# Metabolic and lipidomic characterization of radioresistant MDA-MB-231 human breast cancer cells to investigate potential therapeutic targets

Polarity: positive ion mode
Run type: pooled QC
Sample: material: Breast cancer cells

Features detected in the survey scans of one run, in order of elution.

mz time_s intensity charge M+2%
818.2 15 3.7e4 - -
1073.0 15 2.8e4 - -
757.9 15 2.5e4 - -
986.3 15 2.5e4 - -
834.9 15 2.5e4 - -
763.0 15 2.3e4 - -
621.0 15 1.9e4 - -
821.5 15 1.9e4 - -
911.4 15 2.3e4 - -
1039.6 15 2.2e4 - -
484.9 15 1.9e4 - -
782.5 15 3.1e4 - -
590.9 15 2.3e4 - -
796.8 15 2.1e4 - -
706.3 15 2.1e4 - -
748.2 15 2.0e4 - -
812.1 15 2.0e4 - -
775.8 15 1.9e4 - -
830.8 15 1.9e4 - -
563.5 15 3.5e4 - -
614.7 15 2.7e4 - -
796.4 15 2.6e4 - -
780.6 15 2.1e4 - -
811.5 15 2.1e4 - -
707.7 15 2.0e4 - -
632.9 15 1.8e4 - -
816.8 15 3.8e4 - -
758.2 15 3.5e4 - -
592.7 15 2.7e4 - -
562.6 15 2.5e4 - -
1037.6 15 2.5e4 - -
687.8 15 2.4e4 - -
640.8 15 2.3e4 1 -
744.5 15 2.1e4 - -
566.8 15 2.0e4 - -
522.4 15 1.8e4 - -
797.4 15 2.2e4 - -
585.1 15 2.0e4 - -
719.8 15 2.6e4 - -
601.0 15 1.8e4 - -
580.0 15 1.8e4 - -
593.8 15 2.7e4 - -
592.1 15 2.1e4 - -
825.9 15 2.1e4 - -
685.1 15 2.1e4 - -
792.5 15 1.9e4 - -
826.8 15 1.9e4 1 -
1035.9 16 3.3e4 - -
815.9 16 2.9e4 - -
814.8 16 2.6e4 - -
985.5 16 2.4e4 - -
1169.2 16 2.2e4 - -
838.7 16 2.0e4 - -
827.2 16 1.9e4 1 -
668.1 16 1.9e4 1 -
773.5 16 1.9e4 - -
688.0 16 1.9e4 - -
744.5 16 2.8e4 - -
808.5 16 2.5e4 - -
1008.4 16 2.3e4 - -
832.0 16 2.3e4 - -
598.4 16 2.1e4 - -
794.3 16 2.0e4 - -
769.2 16 1.8e4 - -
1018.7 16 1.8e4 1 -
820.8 16 2.9e4 - -
641.0 16 2.8e4 1 -
775.0 16 2.7e4 - -
615.0 16 2.2e4 - -
790.9 16 2.1e4 1 -
780.5 16 1.9e4 - -
575.7 16 1.8e4 - -
959.9 16 1.8e4 - -
817.2 16 3.5e4 - -
895.7 16 3.3e4 1 -
613.0 16 2.4e4 - -
639.3 16 2.0e4 - -
687.2 16 1.9e4 - -
685.8 16 1.8e4 - -
1033.8 16 1.8e4 - -
734.5 16 3.4e4 - -
625.4 16 2.7e4 - -
842.8 16 2.0e4 1 -
795.4 16 1.9e4 - -
608.6 16 3.3e4 - -
790.1 16 3.2e4 - -
1035.4 16 2.3e4 - -
627.0 16 2.3e4 - -
746.7 16 2.8e4 - -
820.9 16 2.4e4 - -
592.1 16 2.3e4 - -
598.7 16 2.1e4 - -
562.8 16 3.4e4 - -
1036.3 16 2.8e4 - -
748.4 16 2.2e4 - -
828.1 16 2.2e4 - -
484.6 16 1.9e4 - -
843.0 16 1.9e4 - -
610.2 17 3.2e4 - -
798.6 17 2.7e4 - -
